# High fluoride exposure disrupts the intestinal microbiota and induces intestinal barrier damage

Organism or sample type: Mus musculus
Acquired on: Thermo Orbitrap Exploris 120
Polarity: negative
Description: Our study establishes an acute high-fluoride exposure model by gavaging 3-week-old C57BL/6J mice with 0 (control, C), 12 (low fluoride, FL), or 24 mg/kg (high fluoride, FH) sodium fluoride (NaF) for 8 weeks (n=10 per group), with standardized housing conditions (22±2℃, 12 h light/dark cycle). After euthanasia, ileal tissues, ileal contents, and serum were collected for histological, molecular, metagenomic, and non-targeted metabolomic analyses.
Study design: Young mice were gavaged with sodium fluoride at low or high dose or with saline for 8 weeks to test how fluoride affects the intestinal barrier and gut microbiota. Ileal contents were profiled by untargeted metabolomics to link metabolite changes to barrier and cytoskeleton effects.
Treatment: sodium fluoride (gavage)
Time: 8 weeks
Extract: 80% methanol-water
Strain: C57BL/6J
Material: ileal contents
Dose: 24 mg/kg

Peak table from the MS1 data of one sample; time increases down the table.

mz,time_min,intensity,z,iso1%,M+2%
491.3719,6.62,4.5e5,1,37,-
297.2429,6.63,1.0e6,1,25,-
117.9284,6.63,2.5e6,-,-,-
100.9291,6.64,5.7e5,-,-,-
339.2320,6.65,2.8e6,1,25,-
427.2149,6.65,1.2e6,1,42,-
395.2768,6.65,4.7e5,1,21,-
437.3263,6.65,4.3e5,-,-,-
761.5606,6.66,4.6e5,-,-,-
526.2257,6.67,1.7e6,1,38,11
353.1415,6.67,1.3e6,1,24,-
462.2772,6.67,6.0e5,-,-,-
116.9313,6.67,4.0e5,-,-,-
441.3112,6.67,5.1e5,1,21,-
628.4936,6.67,4.4e5,1,48,-
760.5564,6.68,1.0e6,-,-,-
100.9291,6.68,6.9e5,-,-,-
102.9376,6.68,5.6e5,-,-,-
363.2661,6.68,3.7e5,-,-,-
117.9284,6.69,2.7e6,-,-,-
422.1312,6.69,6.0e5,1,35,-
451.1626,6.69,4.4e5,-,-,-
464.0733,6.69,3.9e5,-,-,-
303.2324,6.69,4.5e5,-,-,-
466.0706,6.69,4.3e5,-,-,-
960.6063,6.72,4.0e5,-,-,-
392.3159,6.72,1.4e6,1,24,-
585.3422,6.74,5.6e5,1,38,-
433.2613,6.74,5.6e5,1,36,-
407.2645,6.76,5.9e5,1,36,-
494.3400,6.76,1.3e6,1,21,-
591.2657,6.77,7.9e5,-,-,-
850.4975,6.77,7.0e5,1,63,-
201.8586,6.78,5.9e5,-,-,-
390.9168,6.78,3.6e5,-,-,-
312.8355,6.79,2.1e6,-,-,-
554.3362,6.79,1.3e6,1,41,15
102.9376,6.79,1.2e6,-,-,-
768.5388,6.79,8.9e5,1,44,41
402.1625,6.79,8.7e5,-,-,-
444.1050,6.79,6.1e5,-,-,-
169.8337,6.79,5.0e5,-,-,-
446.1020,6.79,5.0e5,-,-,-
592.2671,6.79,4.6e5,-,-,-
443.2413,6.79,3.6e5,-,-,-
590.4914,6.79,2.1e6,-,-,-
672.4503,6.79,1.9e6,-,-,-
572.4808,6.79,1.6e6,-,-,-
620.4809,6.79,1.4e6,1,38,41
702.4391,6.79,1.4e6,1,49,-
429.1733,6.79,7.3e5,-,-,-
598.4975,6.79,7.2e5,1,52,-
592.4903,6.79,6.7e5,-,-,-
680.4550,6.79,5.1e5,1,58,-
690.5793,6.79,4.9e5,-,-,-
444.0677,6.79,4.6e5,-,-,-
634.4395,6.79,4.3e5,-,-,-
341.1416,6.79,3.9e5,-,-,-
100.9288,6.80,1.7e6,-,-,-
616.2052,6.80,1.6e6,-,-,-
440.0734,6.80,1.4e6,1,21,84
618.2025,6.80,1.2e6,1,44,-
100.9261,6.80,5.5e5,-,-,-
427.2153,6.80,5.2e5,1,39,-
574.4793,6.80,3.9e5,-,-,-
571.2571,6.80,3.0e6,1,39,-
398.1311,6.80,2.1e6,-,-,-
146.9271,6.80,1.6e6,-,-,-
102.9376,6.80,1.5e6,-,-,-
609.2763,6.80,1.1e6,-,-,-
483.2767,6.80,1.0e6,1,38,-
467.3283,6.80,6.2e5,-,-,-
714.6227,6.80,5.6e5,-,-,-
83.9310,6.80,4.6e5,-,-,-
619.4206,6.81,1.3e6,1,43,-
187.0469,6.81,1.2e6,-,-,-
633.4358,6.81,1.2e6,-,-,-
614.5356,6.81,1.1e6,1,46,-
232.9315,6.81,7.7e5,-,-,-
876.6760,6.81,7.6e5,-,-,-
400.1283,6.81,7.4e5,-,-,-
684.6135,6.81,7.2e5,-,-,-
714.5066,6.81,6.8e5,-,-,-
628.4936,6.81,6.3e5,1,49,-
409.2356,6.81,6.3e5,-,-,-
589.4449,6.81,5.4e5,-,-,-
427.1615,6.81,5.2e5,-,-,-
648.5189,6.81,5.1e5,-,-,-
957.6577,6.81,4.1e5,-,-,-
658.3869,6.81,3.9e5,-,-,-
888.6759,6.81,3.2e6,1,53,-
411.3833,6.81,3.0e6,1,35,-
591.4622,6.81,2.6e6,1,33,-
397.3679,6.81,2.5e6,1,24,-
339.1989,6.81,2.4e6,1,19,-
890.6903,6.81,2.2e6,1,43,17
285.2429,6.81,2.2e6,1,23,-
463.2880,6.81,2.1e6,1,27,-
427.3783,6.81,1.9e6,1,40,-
419.2559,6.81,1.8e6,1,31,-
